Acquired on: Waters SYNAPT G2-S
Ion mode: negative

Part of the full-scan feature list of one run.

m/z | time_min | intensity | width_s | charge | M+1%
163.061 | 0.77 | 1.8e3 | 21 | - | -
174.040 | 0.77 | 1.0e3 | 21 | - | -
131.035 | 0.85 | 2.2e3 | 17 | - | -
211.000 | 0.85 | 2.0e3 | 13 | - | -
102.056 | 0.85 | 2.0e3 | 17 | - | -
146.045 | 0.85 | 1.8e3 | 21 | - | -
163.025 | 0.85 | 8.9e2 | 29 | - | -
310.967 | 0.91 | 1.7e3 | 21 | - | -
222.043 | 0.91 | 1.4e3 | 24 | - | -
231.097 | 0.91 | 1.1e3 | 24 | - | -
424.970 | 0.91 | 9.7e2 | 33 | - | -
308.095 | 0.91 | 7.8e2 | 21 | - | -
213.004 | 0.91 | 7.5e2 | 16 | - | -
408.993 | 0.91 | 4.9e2 | 38 | - | -
133.050 | 0.99 | 2.7e3 | 21 | - | -
238.038 | 0.99 | 2.5e3 | 16 | - | -
254.032 | 0.99 | 1.4e3 | 24 | - | -
253.047 | 0.99 | 1.1e3 | 34 | - | -
389.104 | 0.99 | 1.1e3 | 26 | - | -
100.041 | 0.99 | 7.3e2 | 26 | - | -
289.054 | 1.05 | 3.3e3 | 29 | - | -
217.034 | 1.05 | 3.1e3 | 17 | - | -
172.061 | 1.05 | 2.9e3 | 29 | - | -
302.085 | 1.05 | 2.4e3 | 16 | - | -
200.056 | 1.05 | 2.3e3 | 24 | - | -
525.110 | 1.05 | 2.2e3 | 21 | - | -
317.048 | 1.05 | 2.1e3 | 17 | - | -
128.071 | 1.05 | 2.0e3 | 29 | - | -
199.024 | 1.05 | 1.8e3 | 26 | - | -
230.066 | 1.05 | 1.5e3 | 16 | - | -
295.100 | 1.05 | 1.3e3 | 16 | - | -
363.085 | 1.05 | 1.3e3 | 16 | - | -
295.058 | 1.05 | 1.2e3 | 21 | - | -
199.940 | 1.05 | 1.2e3 | 29 | - | -
127.040 | 1.05 | 9.0e2 | 26 | - | -
279.016 | 1.11 | 2.9e3 | 36 | - | -
245.112 | 1.11 | 2.7e3 | 17 | - | -
343.024 | 1.11 | 2.5e3 | 21 | - | -
331.063 | 1.11 | 2.2e3 | 24 | - | -
417.944 | 1.11 | 1.5e3 | 12 | - | -
282.062 | 1.11 | 1.2e3 | 20 | - | -
458.025 | 1.11 | 1.1e3 | 24 | - | -
260.075 | 1.11 | 1.1e3 | 24 | - | -
156.066 | 1.11 | 7.6e2 | 29 | - | -
184.060 | 1.20 | 3.1e3 | 13 | - | -
340.063 | 1.20 | 2.7e3 | 21 | - | -
298.068 | 1.20 | 1.8e3 | 17 | - | -
305.042 | 1.20 | 1.7e3 | 20 | - | -
107.050 | 1.20 | 1.5e3 | 17 | - | -
234.006 | 1.20 | 1.5e3 | 29 | - | -
189.003 | 1.20 | 1.3e3 | 21 | - | -
183.028 | 1.26 | 2.5e3 | 22 | - | -
232.082 | 1.26 | 2.1e3 | 17 | - | -
137.024 | 1.26 | 1.9e3 | 24 | - | -
230.995 | 1.26 | 1.6e3 | 20 | - | -
100.077 | 1.26 | 1.2e3 | 29 | - | -
241.045 | 1.26 | 1.2e3 | 17 | - | -
145.050 | 1.26 | 1.1e3 | 20 | - | -
183.077 | 1.26 | 9.4e2 | 29 | - | -
292.994 | 1.26 | 7.6e2 | 22 | - | -
379.028 | 1.26 | 7.1e2 | 17 | - | -
134.894 | 1.34 | 1.8e3 | 13 | - | -
241.978 | 1.34 | 9.9e2 | 20 | - | -
418.985 | 1.34 | 8.9e2 | 32 | - | -
311.166 | 1.34 | 6.4e2 | 37 | - | -
439.069 | 1.34 | 6.2e2 | 25 | - | -
244.081 | 1.40 | 3.3e3 | 17 | - | -
322.018 | 1.40 | 3.1e3 | 15 | - | -
294.024 | 1.40 | 2.5e3 | 17 | - | -
248.022 | 1.40 | 1.6e3 | 41 | - | -
158.082 | 1.40 | 1.1e3 | 37 | - | -
314.861 | 1.48 | 3.2e3 | 20 | - | -
265.090 | 1.48 | 3.2e3 | 29 | - | -
238.019 | 1.48 | 3.1e3 | 24 | - | -
592.720 | 1.48 | 2.8e3 | 20 | - | -
450.786 | 1.48 | 2.1e3 | 17 | - | -
608.692 | 1.48 | 2.0e3 | 20 | - | -
287.828 | 1.48 | 1.5e3 | 20 | - | -
234.878 | 1.48 | 1.5e3 | 20 | - | -
474.771 | 1.48 | 1.4e3 | 20 | - | -
458.797 | 1.48 | 1.3e3 | 20 | - | -
196.884 | 1.48 | 1.2e3 | 24 | - | -
405.739 | 1.48 | 1.1e3 | 20 | - | -
383.757 | 1.48 | 1.0e3 | 20 | - | -
217.908 | 1.48 | 9.9e2 | 24 | - | -
354.825 | 1.48 | 9.0e2 | 20 | - | -
168.889 | 1.48 | 9.0e2 | 20 | - | -
238.877 | 1.48 | 8.8e2 | 20 | - | -
490.745 | 1.48 | 8.3e2 | 17 | - | -
466.757 | 1.48 | 7.2e2 | 17 | - | -
136.939 | 1.48 | 5.6e2 | 20 | - | -
276.844 | 1.48 | 4.1e2 | 20 | - | -
488.746 | 1.53 | 2.5e3 | 20 | - | -
367.784 | 1.53 | 2.0e3 | 24 | - | -
338.850 | 1.53 | 1.5e3 | 20 | - | -
576.747 | 1.53 | 1.4e3 | 17 | - | -
374.809 | 1.53 | 1.4e3 | 20 | - | -
270.826 | 1.53 | 1.2e3 | 20 | - | -
345.802 | 1.53 | 1.1e3 | 17 | - | -
167.881 | 1.53 | 1.1e3 | 20 | - | -
332.835 | 1.53 | 1.0e3 | 24 | - | -
316.858 | 1.53 | 1.0e3 | 15 | - | -
494.754 | 1.53 | 9.3e2 | 17 | - | -
478.783 | 1.53 | 7.4e2 | 17 | - | -
217.974 | 1.53 | 6.4e2 | 20 | - | -
601.118 | 1.53 | 4.8e2 | 20 | - | -
321.073 | 1.59 | 2.3e3 | 24 | - | -
389.765 | 1.59 | 2.0e3 | 20 | - | -
358.836 | 1.59 | 1.9e3 | 24 | - | -
346.811 | 1.59 | 8.0e2 | 20 | - | -
273.059 | 1.67 | 3.2e3 | 15 | - | -
340.100 | 1.67 | 2.9e3 | 17 | - | -
382.111 | 1.67 | 2.2e3 | 12 | - | -
196.922 | 1.67 | 1.4e3 | 29 | - | -
151.887 | 1.67 | 9.7e2 | 24 | - | -
292.047 | 1.67 | 5.4e2 | 15 | - | -
191.055 | 1.73 | 2.7e3 | 17 | - | -
511.068 | 1.73 | 2.3e3 | 13 | - | -
159.031 | 1.73 | 1.8e3 | 33 | - | -
445.106 | 1.73 | 1.5e3 | 13 | - | -
377.103 | 1.81 | 3.2e3 | 17 | - | -
141.019 | 1.81 | 3.1e3 | 17 | - | -
309.116 | 1.81 | 2.8e3 | 33 | - | -
423.054 | 1.81 | 1.5e3 | 17 | - | -
317.075 | 1.88 | 3.1e3 | 29 | - | -
339.071 | 1.88 | 2.9e3 | 24 | - | -
349.109 | 1.88 | 1.9e3 | 24 | - | -
364.101 | 1.88 | 1.8e3 | 16 | - | -
157.013 | 1.88 | 9.2e2 | 22 | - | -
198.076 | 2.02 | 2.7e3 | 16 | - | -
429.097 | 2.02 | 2.3e3 | 26 | - | -
443.113 | 2.02 | 1.5e3 | 25 | - | -
284.023 | 2.08 | 2.8e3 | 25 | - | -
357.114 | 2.08 | 2.6e3 | 35 | - | -
271.059 | 2.23 | 3.3e3 | 22 | - | -
333.116 | 2.23 | 3.2e3 | 50 | - | -
321.060 | 2.23 | 2.9e3 | 42 | - | -
327.069 | 2.23 | 2.4e3 | 50 | - | -
387.125 | 2.31 | 3.3e3 | 33 | - | -
433.165 | 2.31 | 3.3e3 | 26 | - | -
240.979 | 2.31 | 3.2e3 | 22 | - | -
286.984 | 2.31 | 2.8e3 | 17 | - | -
288.089 | 2.31 | 2.2e3 | 59 | - | -
286.037 | 2.31 | 1.3e3 | 42 | - | -
413.140 | 2.37 | 3.3e3 | 30 | - | -
383.095 | 2.37 | 3.2e3 | 54 | - | -
304.083 | 2.37 | 2.9e3 | 30 | - | -
285.132 | 2.45 | 3.1e3 | 29 | - | -
391.155 | 2.45 | 3.0e3 | 25 | - | -
351.066 | 2.45 | 2.7e3 | 34 | - | -
463.117 | 2.45 | 1.5e3 | 55 | - | -
401.142 | 2.51 | 3.0e3 | 52 | - | -
501.157 | 2.51 | 2.4e3 | 46 | - | -
377.177 | 2.57 | 3.0e3 | 33 | - | -
283.116 | 2.57 | 2.0e3 | 29 | - | -
343.136 | 2.66 | 1.8e3 | 45 | - | -
849.265 | 2.72 | 2.7e3 | 12 | - | -
199.996 | 2.72 | 1.9e3 | 24 | - | -
336.855 | 2.80 | 2.4e3 | 36 | - | -
465.098 | 2.80 | 2.3e3 | 43 | - | -
213.112 | 2.80 | 1.9e3 | 17 | - | -
555.108 | 2.80 | 1.7e3 | 17 | - | -
456.802 | 2.80 | 1.2e3 | 95 | - | -
449.196 | 2.80 | 9.6e2 | 50 | - | -
215.128 | 2.86 | 2.7e3 | 36 | - | -
289.036 | 2.86 | 2.7e3 | 26 | - | -
209.081 | 2.86 | 2.7e3 | 22 | - | -
132.046 | 2.86 | 1.8e3 | 29 | - | -
196.884 | 2.86 | 1.1e3 | 165 | - | -
263.003 | 2.94 | 3.1e3 | 21 | - | -
411.126 | 2.94 | 1.6e3 | 16 | - | -
429.171 | 2.94 | 1.4e3 | 29 | - | -
125.024 | 2.94 | 7.4e2 | 26 | - | -
273.169 | 3.00 | 3.3e3 | 50 | - | -
241.051 | 3.00 | 2.8e3 | 29 | - | -
236.968 | 3.00 | 2.4e3 | 16 | - | -
348.171 | 3.00 | 2.4e3 | 29 | - | -
329.120 | 3.00 | 1.9e3 | 34 | - | -
218.904 | 3.00 | 1.8e3 | 66 | - | -
303.051 | 3.00 | 1.3e3 | 21 | - | -
573.118 | 3.00 | 1.1e3 | 58 | - | -
527.077 | 3.00 | 9.8e2 | 38 | - | -
395.024 | 3.00 | 9.7e2 | 53 | - | -
379.172 | 3.06 | 2.9e3 | 12 | - | -
404.169 | 3.06 | 2.7e3 | 41 | - | -
283.023 | 3.06 | 1.4e3 | 24 | - | -
385.144 | 3.14 | 2.9e3 | 29 | - | -
273.041 | 3.14 | 2.7e3 | 17 | - | -
208.052 | 3.14 | 1.9e3 | 29 | - | -
511.045 | 3.14 | 1.1e3 | 50 | - | -
501.063 | 3.14 | 9.5e2 | 29 | - | -
167.049 | 3.20 | 9.4e2 | 21 | - | -
301.162 | 3.28 | 2.0e3 | 67 | - | -
252.041 | 3.28 | 1.7e3 | 26 | - | -
196.051 | 3.28 | 1.5e3 | 26 | - | -
397.054 | 3.28 | 1.3e3 | 38 | - | -
197.060 | 3.28 | 1.1e3 | 21 | - | -
100.934 | 3.28 | 1.1e3 | 29 | - | -
447.217 | 3.34 | 2.4e3 | 21 | - | -
467.113 | 3.34 | 2.3e3 | 17 | - | -
339.106 | 3.34 | 2.2e3 | 29 | - | -
136.891 | 3.34 | 1.4e3 | 66 | - | -
379.030 | 3.34 | 9.8e2 | 45 | - | -
395.131 | 3.43 | 2.8e3 | 37 | - | -
272.053 | 3.43 | 2.6e3 | 12 | - | -
367.045 | 3.43 | 1.9e3 | 33 | - | -
598.114 | 3.43 | 9.8e2 | 24 | - | -
280.117 | 3.43 | 9.1e2 | 78 | - | -
479.102 | 3.43 | 7.9e2 | 21 | - | -
280.063 | 3.49 | 2.8e3 | 24 | - | -
241.106 | 3.49 | 2.3e3 | 20 | - | -
317.194 | 3.49 | 2.2e3 | 16 | - | -
509.033 | 3.49 | 2.0e3 | 41 | - | -
529.125 | 3.49 | 1.5e3 | 16 | - | -
181.050 | 3.49 | 1.2e3 | 32 | - | -
478.783 | 3.49 | 1.0e3 | 115 | - | -
281.137 | 3.49 | 9.7e2 | 66 | - | -
568.104 | 3.49 | 4.9e2 | 20 | - | -
297.168 | 3.55 | 1.8e3 | 20 | - | -
213.038 | 3.55 | 1.5e3 | 17 | - | -
149.060 | 3.55 | 1.4e3 | 24 | - | -
270.827 | 3.55 | 1.3e3 | 124 | - | -
330.098 | 3.55 | 1.3e3 | 29 | - | -
358.837 | 3.63 | 3.3e3 | 136 | - | -
267.121 | 3.63 | 3.2e3 | 17 | - | -
695.164 | 3.63 | 2.5e3 | 34 | 1 | 33
415.191 | 3.63 | 1.8e3 | 29 | - | -
493.091 | 3.63 | 1.8e3 | 44 | - | -
336.013 | 3.63 | 1.6e3 | 25 | - | -
282.042 | 3.63 | 1.6e3 | 17 | - | -
242.995 | 3.63 | 1.1e3 | 58 | - | -
479.110 | 3.63 | 1.1e3 | 49 | - | -
217.107 | 3.63 | 9.0e2 | 20 | - | -
118.942 | 3.63 | 7.7e2 | 91 | - | -
365.085 | 3.69 | 2.1e3 | 24 | - | -
421.108 | 3.69 | 2.0e3 | 29 | - | -
299.147 | 3.69 | 1.4e3 | 54 | - | -
389.766 | 3.69 | 1.3e3 | 124 | - | -
356.038 | 3.69 | 1.3e3 | 20 | - | -
411.162 | 3.69 | 1.0e3 | 66 | - | -
541.056 | 3.69 | 6.2e2 | 29 | - | -
425.175 | 3.77 | 3.3e3 | 17 | - | -
441.099 | 3.77 | 3.2e3 | 41 | - | -
349.183 | 3.77 | 2.7e3 | 17 | - | -
213.112 | 3.77 | 2.2e3 | 34 | - | -
531.070 | 3.77 | 2.0e3 | 29 | - | -
396.067 | 3.77 | 1.8e3 | 20 | - | -
316.119 | 3.77 | 1.6e3 | 58 | - | -
577.110 | 3.77 | 1.3e3 | 25 | - | -
397.183 | 3.77 | 8.9e2 | 29 | - | -
169.123 | 3.77 | 7.5e2 | 29 | - | -
287.185 | 3.83 | 2.9e3 | 20 | - | -
376.100 | 3.83 | 2.8e3 | 29 | - | -
380.818 | 3.83 | 2.4e3 | 78 | - | -
129.092 | 3.83 | 2.2e3 | 20 | - | -
247.837 | 3.83 | 1.8e3 | 161 | - | -
495.109 | 3.83 | 1.0e3 | 25 | - | -
396.789 | 3.83 | 8.6e2 | 41 | - | -
457.985 | 3.83 | 8.1e2 | 20 | - | -
352.820 | 3.83 | 7.4e2 | 45 | - | -
257.138 | 3.83 | 7.2e2 | 36 | - | -
283.116 | 3.91 | 3.1e3 | 15 | - | -
289.127 | 3.91 | 1.9e3 | 17 | - | -
521.123 | 3.91 | 1.8e3 | 57 | - | -
272.827 | 3.91 | 1.0e3 | 70 | - | -
262.867 | 3.91 | 9.1e2 | 143 | - | -
402.154 | 3.91 | 8.7e2 | 41 | - | -
501.096 | 3.91 | 8.4e2 | 45 | - | -
579.106 | 3.91 | 7.3e2 | 37 | - | -
365.804 | 3.91 | 6.1e2 | 86 | - | -
367.785 | 3.91 | 6.0e2 | 57 | - | -
447.180 | 3.91 | 4.8e2 | 20 | - | -
385.145 | 3.97 | 2.5e3 | 20 | - | -
413.049 | 3.97 | 2.0e3 | 17 | - | -
797.143 | 3.97 | 1.8e3 | 17 | - | -
428.191 | 3.97 | 1.4e3 | 49 | - | -
374.803 | 3.97 | 1.2e3 | 54 | - | -
543.036 | 3.97 | 1.1e3 | 66 | - | -
478.963 | 3.97 | 1.1e3 | 25 | - | -
421.154 | 3.97 | 8.2e2 | 24 | - | -
168.889 | 3.97 | 7.4e2 | 139 | - | -
151.887 | 3.97 | 6.2e2 | 115 | - | -
177.902 | 3.97 | 5.4e2 | 25 | - | -
359.017 | 4.02 | 2.9e3 | 37 | - | -
405.208 | 4.02 | 2.6e3 | 34 | - | -
247.059 | 4.02 | 1.9e3 | 20 | - | -
254.855 | 4.02 | 1.9e3 | 149 | - | -
405.020 | 4.02 | 1.3e3 | 34 | - | -
391.192 | 4.02 | 1.3e3 | 15 | - | -
402.799 | 4.02 | 1.1e3 | 54 | - | -
241.107 | 4.02 | 1.0e3 | 37 | - | -
276.845 | 4.02 | 9.3e2 | 123 | - | -
427.153 | 4.02 | 6.7e2 | 41 | - | -
215.128 | 4.11 | 3.0e3 | 20 | - | -
201.112 | 4.11 | 2.4e3 | 41 | - | -
180.912 | 4.11 | 2.3e3 | 120 | - | -
153.092 | 4.11 | 2.2e3 | 37 | - | -
271.026 | 4.11 | 2.0e3 | 17 | - | -
377.176 | 4.11 | 1.9e3 | 24 | - | -
485.104 | 4.11 | 1.9e3 | 29 | - | -
395.168 | 4.11 | 1.3e3 | 20 | - | -
333.188 | 4.11 | 9.6e2 | 41 | - | -
194.905 | 4.11 | 8.1e2 | 57 | - | -
337.000 | 4.11 | 7.0e2 | 29 | - | -
621.098 | 4.11 | 6.6e2 | 29 | - | -
393.187 | 4.11 | 5.1e2 | 32 | - | -
241.143 | 4.16 | 3.1e3 | 13 | - | -
376.139 | 4.16 | 2.8e3 | 25 | - | -
164.071 | 4.16 | 1.9e3 | 49 | - | -
396.784 | 4.16 | 6.0e2 | 74 | - | -
385.050 | 4.16 | 5.4e2 | 20 | - | -
319.136 | 4.24 | 2.2e3 | 12 | - | -
287.054 | 4.24 | 1.5e3 | 41 | - | -
305.013 | 4.24 | 1.5e3 | 20 | - | -
392.987 | 4.24 | 1.1e3 | 25 | - | -
195.047 | 4.24 | 7.2e2 | 24 | - | -
185.117 | 4.30 | 3.0e3 | 20 | - | -
165.019 | 4.30 | 2.5e3 | 29 | - | -
408.199 | 4.30 | 9.8e2 | 37 | - | -
430.209 | 4.30 | 9.6e2 | 62 | - | -
388.989 | 4.30 | 7.8e2 | 32 | - | -
152.895 | 4.30 | 6.7e2 | 131 | - | -
281.100 | 4.30 | 6.6e2 | 29 | - | -
349.162 | 4.30 | 5.2e2 | 29 | - | -
527.042 | 4.38 | 3.0e3 | 69 | 1 | 31
372.996 | 4.38 | 1.4e3 | 24 | - | -
395.039 | 4.38 | 1.1e3 | 29 | - | -
152.917 | 4.38 | 1.1e3 | 73 | - | -
299.183 | 4.38 | 9.8e2 | 34 | - | -
470.961 | 4.38 | 9.4e2 | 34 | - | -
368.112 | 4.38 | 8.9e2 | 20 | - | -
339.196 | 4.38 | 4.1e2 | 45 | - | -
285.038 | 4.44 | 3.0e3 | 29 | - | -
507.144 | 4.44 | 1.9e3 | 37 | - | -
315.099 | 4.44 | 1.6e3 | 15 | - | -
253.143 | 4.44 | 1.5e3 | 15 | - | -
549.024 | 4.44 | 9.8e2 | 66 | - | -
201.022 | 4.44 | 9.1e2 | 49 | - | -
229.143 | 4.44 | 7.4e2 | 83 | - | -
383.073 | 4.50 | 1.6e3 | 57 | - | -
497.068 | 4.50 | 1.5e3 | 57 | - | -
589.105 | 4.50 | 1.4e3 | 29 | - | -
364.177 | 4.50 | 7.8e2 | 24 | - | -
286.080 | 4.50 | 5.9e2 | 36 | - | -
443.186 | 4.58 | 2.0e3 | 24 | - | -
382.056 | 4.58 | 1.2e3 | 25 | - | -
316.121 | 4.58 | 1.1e3 | 34 | - | -
321.726 | 4.58 | 1.0e3 | 17 | - | -
321.008 | 4.58 | 9.7e2 | 25 | - | -
353.049 | 4.58 | 6.7e2 | 17 | - | -
114.934 | 4.58 | 4.7e2 | 42 | - | -
113.024 | 4.64 | 3.0e3 | 29 | - | -
290.105 | 4.64 | 1.9e3 | 22 | - | -
321.743 | 4.64 | 1.3e3 | 29 | - | -
321.691 | 4.64 | 1.3e3 | 20 | - | -
147.045 | 4.64 | 1.2e3 | 36 | - | -
349.081 | 4.64 | 1.1e3 | 29 | - | -
321.600 | 4.64 | 7.2e2 | 37 | - | -
289.109 | 4.64 | 6.0e2 | 25 | - | -
321.266 | 4.64 | 4.9e2 | 29 | - | -
149.060 | 4.72 | 3.0e3 | 66 | - | -
285.078 | 4.72 | 2.9e3 | 44 | - | -
565.105 | 4.72 | 2.6e3 | 24 | - | -
560.934 | 4.72 | 2.2e3 | 34 | - | -
681.060 | 4.72 | 2.0e3 | 20 | - | -
582.915 | 4.72 | 2.0e3 | 32 | 1 | 24
193.035 | 4.72 | 1.9e3 | 20 | - | -
325.040 | 4.72 | 1.9e3 | 25 | - | -
321.669 | 4.72 | 1.8e3 | 17 | - | -
273.076 | 4.72 | 1.7e3 | 25 | - | -
785.014 | 4.72 | 1.7e3 | 24 | - | -
321.649 | 4.72 | 1.4e3 | 20 | - | -
349.973 | 4.72 | 1.2e3 | 41 | - | -
471.085 | 4.72 | 1.1e3 | 25 | - | -
456.955 | 4.72 | 1.1e3 | 29 | - | -
321.610 | 4.72 | 9.8e2 | 32 | - | -
321.715 | 4.72 | 9.1e2 | 25 | - | -
321.781 | 4.72 | 8.6e2 | 25 | - | -
478.940 | 4.72 | 8.4e2 | 24 | - | -
321.764 | 4.72 | 7.9e2 | 25 | - | -
702.864 | 4.72 | 7.6e2 | 29 | - | -
179.882 | 4.72 | 7.5e2 | 41 | - | -
333.153 | 4.72 | 7.2e2 | 22 | - | -
530.955 | 4.72 | 6.3e2 | 29 | - | -
687.048 | 4.72 | 5.8e2 | 20 | - | -
471.916 | 4.72 | 5.6e2 | 29 | - | -
562.892 | 4.72 | 4.4e2 | 20 | - | -
539.903 | 4.72 | 4.2e2 | 20 | - | -
286.165 | 4.78 | 2.5e3 | 12 | - | -
321.736 | 4.78 | 1.9e3 | 29 | - | -
404.992 | 4.78 | 1.7e3 | 37 | - | -
321.700 | 4.78 | 1.6e3 | 32 | - | -
391.193 | 4.78 | 1.5e3 | 32 | - | -
321.682 | 4.78 | 1.5e3 | 24 | - | -
347.204 | 4.78 | 1.3e3 | 66 | - | -
806.993 | 4.78 | 1.2e3 | 24 | 1 | 51
681.038 | 4.78 | 1.1e3 | 24 | - | -
301.069 | 4.78 | 9.6e2 | 91 | - | -
733.052 | 4.78 | 8.3e2 | 24 | - | -
680.882 | 4.78 | 6.7e2 | 17 | - | -
